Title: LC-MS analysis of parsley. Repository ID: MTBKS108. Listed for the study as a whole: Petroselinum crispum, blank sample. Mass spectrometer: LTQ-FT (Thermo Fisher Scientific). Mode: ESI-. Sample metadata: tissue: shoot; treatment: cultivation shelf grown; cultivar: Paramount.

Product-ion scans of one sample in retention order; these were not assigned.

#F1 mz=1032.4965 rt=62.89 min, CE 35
306.1544; 782 | 307.1948; 352 | 697.5695; 172 |
702.8732; 68 | 759.7479; 83 | 903.7012; 90 |
904.3033; 122 | 941.7173; 99 | 953.4365; 168 |
959.4891; 69 | 970.2826; 98 | 971.5343; 766 |
987.1880; 92 | 989.5697; 78 | 997.7126; 80 |
1014.5693; 377 | 1015.5032; 1000 | 1030.1727; 76

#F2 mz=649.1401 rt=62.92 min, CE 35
563.2194; 25 | 604.8245; 319 | 605.4390; 1000 |
617.3340; 24 | 631.4878; 20

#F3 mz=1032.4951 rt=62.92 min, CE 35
306.1592; 384 | 348.2459; 56 | 374.1642; 42 |
639.3863; 80 | 723.9588; 49 | 841.6279; 48 |
885.2792; 123 | 924.8667; 53 | 934.4377; 57 |
939.2563; 51 | 952.2238; 176 | 970.5151; 813 |
978.5046; 97 | 987.3442; 89 | 988.7244; 77 |
996.5173; 346 | 1011.8291; 101 | 1014.4813; 1000

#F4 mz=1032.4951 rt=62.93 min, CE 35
306.1453; 900 | 307.0379; 105 | 348.3002; 98 |
374.0995; 215 | 639.2819; 183 | 759.1830; 172 |
783.5590; 98 | 903.8430; 378 | 904.7083; 254 |
913.2931; 230 | 952.2833; 100 | 953.4823; 126 |
970.3633; 764 | 971.5579; 502 | 996.6335; 706 |
997.4542; 501 | 1014.3075; 550 | 1015.4528; 1000

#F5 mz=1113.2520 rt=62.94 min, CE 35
588.3286; 33 | 628.4193; 59 | 657.4466; 62 |
658.2825; 161 | 905.3538; 41 | 931.5913; 55 |
938.8204; 33 | 984.0635; 69 | 988.0758; 45 |
1024.9148; 37 | 1026.1843; 1000 | 1028.2432; 103 |
1051.2832; 46 | 1069.1998; 68 | 1069.8840; 166 |
1081.7582; 41 | 1088.5001; 83 | 1095.5643; 56

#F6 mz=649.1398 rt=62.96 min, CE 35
323.3057; 27 | 342.2877; 21 | 400.9916; 32 |
423.3552; 25 | 564.9681; 34 | 604.1764; 24 |
605.2372; 1000 | 610.7025; 22 | 630.0801; 70 |
631.3808; 28 | 633.3772; 22

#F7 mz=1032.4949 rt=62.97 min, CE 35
306.0552; 806 | 307.1689; 132 | 639.3086; 74 |
698.5746; 116 | 744.2314; 116 | 759.2827; 123 |
903.5798; 391 | 920.3629; 82 | 931.1946; 109 |
935.8798; 105 | 953.4564; 212 | 971.0071; 283 |
971.6442; 730 | 979.4578; 227 | 997.5786; 822 |
1014.4211; 274 | 1015.3899; 1000 | 1016.2842; 174

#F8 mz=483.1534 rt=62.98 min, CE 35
397.2301; 67 | 439.3238; 1000

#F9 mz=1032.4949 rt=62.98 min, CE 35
306.1258; 741 | 307.1862; 204 | 308.3005; 544 |
474.2920; 95 | 707.8530; 102 | 871.6589; 107 |
905.1260; 130 | 954.1592; 92 | 954.7695; 178 |
970.6016; 104 | 971.8290; 521 | 979.8188; 138 |
980.6548; 154 | 990.7283; 114 | 997.6381; 559 |
998.6154; 222 | 1015.3842; 608 | 1016.5557; 1000

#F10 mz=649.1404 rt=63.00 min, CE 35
588.9625; 40 | 603.1396; 29 | 605.2950; 1000 |
613.5267; 22 | 631.3294; 117

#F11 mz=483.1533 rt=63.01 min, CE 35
397.2518; 59 | 439.2766; 1000

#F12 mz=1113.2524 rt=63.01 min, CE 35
368.9933; 31 | 657.2349; 139 | 873.2683; 27 |
983.0222; 75 | 1025.1742; 1000 | 1025.9429; 35 |
1051.3330; 20 | 1067.1794; 23 | 1068.9688; 247 |
1094.7695; 33 | 1099.6875; 46

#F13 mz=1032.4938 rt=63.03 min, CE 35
288.1547; 72 | 306.0739; 291 | 307.0612; 91 |
308.0862; 66 | 639.3010; 55 | 641.0311; 62 |
720.9730; 33 | 726.2487; 35 | 760.5912; 41 |
905.3810; 372 | 954.6810; 77 | 972.5684; 320 |
990.5270; 49 | 993.9827; 61 | 997.4929; 36 |
1016.1245; 1000 | 1016.7656; 263 | 1017.4783; 67

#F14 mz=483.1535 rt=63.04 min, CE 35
397.1986; 59 | 439.2464; 1000

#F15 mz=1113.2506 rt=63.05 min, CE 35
362.2215; 27 | 493.3160; 39 | 639.2258; 34 |
657.4105; 237 | 861.4045; 23 | 1025.1879; 1000 |
1027.2524; 29 | 1051.0649; 50 | 1053.6705; 50 |
1068.9290; 399 | 1069.6084; 39

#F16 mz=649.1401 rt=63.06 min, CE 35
224.8233; 37 | 243.0341; 26 | 442.0748; 24 |
463.4483; 24 | 473.3211; 177 | 518.2852; 30 |
553.5882; 82 | 585.4935; 47 | 600.1673; 27 |
603.5531; 32 | 604.9891; 121 | 606.3413; 1000 |
607.7860; 24 | 612.1367; 85 | 623.1819; 39 |
628.3547; 224 | 631.3964; 241 | 632.3693; 99

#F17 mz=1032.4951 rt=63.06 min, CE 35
306.1456; 1000 | 307.1489; 377 | 308.1174; 424 |
374.2970; 89 | 591.6294; 87 | 639.2482; 89 |
759.7495; 139 | 953.7821; 104 | 958.0529; 77 |
959.3829; 121 | 971.4061; 382 | 972.5193; 613 |
990.7687; 151 | 997.3638; 568 | 998.3395; 898 |
1012.4795; 96 | 1015.9316; 606 | 1016.6685; 529

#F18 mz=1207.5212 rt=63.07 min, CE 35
551.5543; 681 | 605.1932; 906 | 835.4596; 118 |
1048.1941; 404 | 1088.6698; 555 | 1163.3134; 533 |
1171.3918; 1000 | 1185.9387; 707 | 1186.5464; 423 |
1187.7799; 413

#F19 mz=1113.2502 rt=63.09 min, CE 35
546.2632; 25 | 560.3230; 41 | 657.2410; 181 |
805.5568; 116 | 861.3302; 55 | 887.0925; 45 |
978.7056; 34 | 983.2717; 79 | 1025.0725; 1000 |
1025.7048; 46 | 1026.6492; 49 | 1027.3689; 29 |
1069.0447; 387

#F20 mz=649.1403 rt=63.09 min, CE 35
427.4547; 73 | 452.4979; 89 | 472.5383; 42 |
473.7766; 31 | 556.1785; 32 | 560.4521; 37 |
572.4560; 26 | 581.3930; 43 | 588.1337; 91 |
603.2803; 24 | 604.2029; 30 | 605.6230; 119 |
606.2949; 1000 | 621.4875; 22 | 628.1771; 287 |
631.1769; 38 | 632.1945; 113 | 633.2032; 42

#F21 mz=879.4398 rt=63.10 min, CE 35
361.1234; 85 | 469.5275; 28 | 524.2769; 27 |
618.2739; 56 | 631.5035; 164 | 673.7308; 54 |
710.6110; 104 | 776.9954; 36 | 809.6823; 21 |
832.9731; 25 | 835.5016; 1000 | 844.5123; 37 |
856.4230; 33 | 857.1603; 47 | 861.4750; 95

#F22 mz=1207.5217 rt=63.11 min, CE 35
471.0834; 756 | 883.2905; 333 | 934.6021; 290 |
951.4014; 534 | 1086.7305; 295 | 1105.5300; 542 |
1119.2538; 432 | 1154.6338; 355 | 1187.6343; 1000 |
1189.8608; 417

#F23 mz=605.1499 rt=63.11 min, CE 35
269.1065; 1000 | 442.8098; 22 | 443.4516; 47 |
473.2740; 276 | 545.3140; 368 | 563.2228; 647 |
586.5734; 27 | 587.3146; 31

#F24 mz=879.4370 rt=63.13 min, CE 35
450.2603; 70 | 545.3757; 51 | 567.4879; 30 |
587.3619; 79 | 618.1745; 59 | 631.6847; 76 |
632.7040; 40 | 673.6292; 31 | 710.1443; 80 |
723.1465; 34 | 749.1453; 40 | 762.4906; 29 |
778.1306; 53 | 789.6149; 49 | 831.2632; 75 |
835.5164; 1000 | 850.2381; 62 | 863.8170; 68

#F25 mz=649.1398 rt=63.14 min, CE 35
297.3175; 47 | 311.0232; 64 | 353.4064; 45 |
403.4822; 39 | 481.2477; 68 | 529.6224; 47 |
530.3345; 55 | 561.4508; 99 | 569.5702; 65 |
587.6780; 147 | 603.4877; 118 | 606.2482; 1000 |
607.3712; 60 | 614.3845; 52 | 629.5672; 53 |
631.4747; 124 | 632.5657; 245 | 641.5610; 51

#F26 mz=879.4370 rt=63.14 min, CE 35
462.6636; 85 | 584.4135; 124 | 609.4745; 104 |
632.2013; 142 | 680.8939; 273 | 714.6954; 135 |
751.8723; 112 | 760.4760; 228 | 793.7199; 144 |
804.6889; 197 | 833.6450; 271 | 834.7686; 121 |
836.2320; 1000 | 836.8579; 799 | 843.8964; 127 |
857.5828; 265 | 858.5278; 215 | 862.1458; 104

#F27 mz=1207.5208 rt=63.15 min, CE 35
513.2769; 819 | 971.2729; 531 | 1067.3734; 1000 |
1075.0845; 743 | 1129.5345; 347 | 1162.9669; 451

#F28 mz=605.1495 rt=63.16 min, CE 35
269.0524; 1000 | 270.1097; 22 | 311.0810; 39 |
443.3749; 36 | 473.2531; 286 | 545.2404; 267 |
563.3322; 602 | 587.4396; 21

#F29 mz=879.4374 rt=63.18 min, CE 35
307.0135; 42 | 509.2944; 24 | 543.4227; 34 |
631.5607; 35 | 673.4458; 56 | 703.3028; 30 |
715.1988; 25 | 793.4077; 34 | 803.5073; 22 |
817.6004; 43 | 831.9910; 40 | 835.5101; 1000 |
841.2719; 37 | 851.6000; 37 | 861.5749; 49 |
863.7151; 23

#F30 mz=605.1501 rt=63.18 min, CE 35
269.1066; 1000 | 311.2175; 28 | 443.1453; 34 |
473.3004; 314 | 545.3641; 230 | 563.2460; 641

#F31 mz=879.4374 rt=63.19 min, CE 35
451.3040; 46 | 498.4451; 40 | 568.7537; 70 |
585.6107; 21 | 606.6381; 33 | 631.4086; 107 |
632.5401; 85 | 756.1808; 30 | 795.9352; 39 |
800.5598; 50 | 836.3218; 1000 | 837.0524; 43 |
840.6336; 30 | 844.5872; 39 | 850.1635; 171 |
857.9385; 233 | 859.9301; 70 | 862.5371; 166

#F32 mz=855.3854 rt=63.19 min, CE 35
268.9943; 594 | 283.2836; 233 | 545.4051; 526 |
552.2384; 279 | 563.3790; 228 | 572.0046; 459 |
582.4069; 514 | 589.3963; 786 | 611.5198; 425 |
634.1852; 472 | 645.3334; 1000 | 749.3229; 594 |
794.4487; 284 | 808.9586; 764 | 810.7235; 224 |
811.5053; 450 | 820.6296; 343 | 823.1548; 227

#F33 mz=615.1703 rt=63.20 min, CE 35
307.0811; 238 | 325.2642; 187 | 427.2845; 525 |
451.1740; 148 | 469.2025; 1000 | 471.1821; 858 |
509.3738; 160 | 513.2119; 338 | 539.0606; 80 |
552.5268; 282 | 553.3587; 343 | 570.4288; 127 |
571.3589; 636 | 572.4006; 81 | 579.2874; 154 |
588.0897; 77 | 596.1743; 261 | 597.3503; 367

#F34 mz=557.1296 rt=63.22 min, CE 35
349.0870; 33 | 513.1893; 1000 | 535.0296; 25

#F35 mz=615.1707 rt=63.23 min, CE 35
229.2509; 63 | 307.0405; 71 | 349.1588; 98 |
425.1613; 174 | 427.3243; 253 | 451.3137; 213 |
469.2231; 1000 | 471.2026; 770 | 509.1302; 196 |
513.2583; 212 | 525.4846; 56 | 526.8524; 42 |
553.3017; 159 | 570.3604; 206 | 571.2560; 310 |
579.1857; 116 | 585.4388; 41 | 597.2636; 207

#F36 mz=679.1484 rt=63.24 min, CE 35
470.1784; 28 | 540.6462; 21 | 591.1032; 24 |
633.0340; 39 | 635.2042; 1000

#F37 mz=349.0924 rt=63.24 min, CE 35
119.0697; 74 | 161.0830; 33 | 201.0627; 1000 |
287.3452; 21 | 303.1639; 75 | 305.0435; 87 |
313.0902; 78 | 330.2610; 40 | 331.2466; 57 |
332.1638; 36

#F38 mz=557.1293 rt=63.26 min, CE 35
349.0581; 26 | 471.1215; 38 | 513.1843; 1000 |
539.2200; 25

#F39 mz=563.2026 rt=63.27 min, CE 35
269.0345; 231 | 339.1616; 1000 | 431.1287; 37

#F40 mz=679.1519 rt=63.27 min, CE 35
590.8963; 23 | 619.4299; 29 | 633.3810; 44 |
635.2932; 1000 | 660.5392; 35

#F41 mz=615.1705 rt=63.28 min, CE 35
235.2182; 116 | 307.3138; 373 | 425.2369; 71 |
427.2845; 317 | 430.3712; 84 | 451.1375; 155 |
469.1918; 886 | 471.2443; 1000 | 509.2863; 197 |
513.1483; 225 | 528.6885; 84 | 539.2393; 82 |
570.3530; 145 | 571.2245; 365 | 579.1845; 217 |
587.1601; 108 | 596.3729; 87 | 597.3121; 340

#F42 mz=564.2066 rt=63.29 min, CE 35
269.2210; 87 | 270.1450; 96 | 339.1465; 768 |
340.2391; 1000 | 432.3655; 37 | 528.1782; 23

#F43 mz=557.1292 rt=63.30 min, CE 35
471.1578; 37 | 513.1401; 1000 | 539.3484; 22

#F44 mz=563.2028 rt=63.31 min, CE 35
269.0890; 201 | 339.1957; 1000 | 431.1637; 34

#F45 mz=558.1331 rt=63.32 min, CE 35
350.1024; 25 | 404.2653; 21 | 414.4307; 23 |
472.3291; 21 | 494.7842; 30 | 514.1479; 1000 |
517.3842; 60 | 539.7595; 26

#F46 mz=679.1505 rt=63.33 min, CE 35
545.0660; 21 | 611.2518; 31 | 635.3165; 1000 |
636.8353; 27 | 646.9221; 47 | 661.0607; 84

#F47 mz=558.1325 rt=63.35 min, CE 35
305.1747; 26 | 419.1785; 25 | 511.8246; 25 |
514.1573; 1000 | 522.3442; 65 | 539.4493; 33 |
540.4905; 23

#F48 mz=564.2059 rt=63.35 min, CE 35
269.0788; 119 | 270.0926; 126 | 312.2439; 27 |
339.1379; 1000 | 340.1611; 980 | 432.3338; 47

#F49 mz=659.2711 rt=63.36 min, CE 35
259.2334; 68 | 261.2021; 51 | 315.2627; 23 |
323.3217; 24 | 583.2645; 1000 | 609.2026; 31 |
615.2167; 52 | 627.2928; 675 | 637.3165; 20 |
641.0449; 40

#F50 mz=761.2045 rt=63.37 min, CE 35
409.2718; 50 | 427.2343; 523 | 451.2474; 57 |
453.2591; 39 | 469.3074; 238 | 495.3292; 37 |
509.2988; 101 | 571.2416; 616 | 573.3240; 422 |
615.1934; 1000 | 617.0751; 247 | 641.6058; 64 |
655.2708; 273 | 717.1245; 295 | 719.5093; 45 |
739.5907; 64 | 742.5822; 34 | 743.3449; 32

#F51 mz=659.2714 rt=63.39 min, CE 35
243.9673; 37 | 261.1334; 39 | 359.0094; 22 |
536.2768; 37 | 565.5247; 38 | 583.3770; 1000 |
615.3029; 110 | 627.3364; 722 | 640.5289; 24 |
641.2221; 64

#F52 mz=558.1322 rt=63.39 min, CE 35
350.3663; 29 | 512.9778; 59 | 514.2430; 1000 |
526.3309; 55 | 541.1555; 30

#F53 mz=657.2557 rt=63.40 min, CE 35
257.0691; 103 | 301.3458; 73 | 313.1716; 165 |
329.1832; 49 | 355.1854; 67 | 475.4723; 61 |
477.5362; 44 | 493.2810; 45 | 521.0552; 52 |
537.5380; 56 | 563.3760; 35 | 581.3268; 1000 |
583.2955; 81 | 594.5635; 34 | 611.2471; 56 |
613.3063; 507 | 625.2684; 421 | 639.2960; 87

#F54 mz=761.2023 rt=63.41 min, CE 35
325.2670; 75 | 409.3598; 119 | 425.1718; 53 |
427.3238; 426 | 451.1207; 109 | 469.2245; 209 |
471.4219; 68 | 509.2228; 104 | 563.2477; 76 |
571.1801; 858 | 573.2438; 753 | 597.3459; 77 |
615.1837; 1000 | 617.1386; 439 | 655.1245; 125 |
658.9761; 81 | 716.9980; 151 | 717.6714; 152

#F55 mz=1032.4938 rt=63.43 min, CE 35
306.1644; 914 | 349.2711; 123 | 431.9512; 62 |
563.2449; 70 | 605.8781; 62 | 697.2173; 158 |
697.8645; 161 | 813.4579; 103 | 868.1062; 111 |
870.7168; 66 | 876.5377; 57 | 903.3088; 57 |
958.2793; 64 | 970.6504; 274 | 988.2588; 308 |
996.5966; 634 | 1014.3787; 1000 | 1015.0323; 155

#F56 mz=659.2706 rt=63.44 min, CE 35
244.1107; 37 | 259.2211; 30 | 261.1911; 54 |
338.1649; 22 | 536.2658; 20 | 555.3576; 37 |
565.3813; 29 | 583.3188; 1000 | 609.3070; 26 |
615.3660; 67 | 627.2422; 683 | 641.3029; 50

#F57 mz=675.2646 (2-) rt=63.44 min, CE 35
313.0542; 33 | 387.2224; 44 | 389.1204; 53 |
421.3812; 41 | 445.0247; 43 | 526.1721; 36 |
538.9656; 32 | 555.5749; 73 | 583.2490; 36 |
587.4273; 54 | 590.9196; 42 | 599.3068; 365 |
603.4459; 219 | 613.5345; 51 | 631.2655; 1000 |
643.3246; 140 | 653.2936; 34 | 657.3271; 377

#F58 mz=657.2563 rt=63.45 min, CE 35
244.1045; 74 | 257.1628; 176 | 301.2972; 221 |
313.2679; 139 | 323.3832; 59 | 329.2499; 173 |
403.3130; 44 | 476.4352; 100 | 521.0617; 124 |
563.5253; 75 | 581.2799; 1000 | 610.4739; 56 |
611.2586; 55 | 613.2452; 618 | 615.0716; 46 |
625.2492; 435 | 638.5261; 50 | 639.2324; 296

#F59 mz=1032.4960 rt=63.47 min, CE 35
306.1486; 689 | 329.8502; 60 | 374.2893; 129 |
440.3908; 28 | 481.0025; 26 | 616.5170; 67 |
639.0859; 50 | 721.6831; 31 | 741.3486; 72 |
810.4391; 39 | 841.5267; 77 | 903.4951; 59 |
952.3328; 58 | 970.5229; 349 | 978.0229; 60 |
988.5159; 106 | 996.6080; 365 | 1014.5020; 1000

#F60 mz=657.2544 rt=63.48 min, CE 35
257.1308; 114 | 301.2716; 145 | 313.0810; 106 |
329.1299; 42 | 355.1883; 97 | 449.1702; 47 |
476.4810; 91 | 520.9290; 102 | 537.3167; 123 |
553.1797; 42 | 581.3089; 1000 | 610.8431; 98 |
612.6132; 96 | 613.2718; 385 | 625.3057; 338 |
634.7462; 80 | 638.6500; 74 | 639.4047; 111
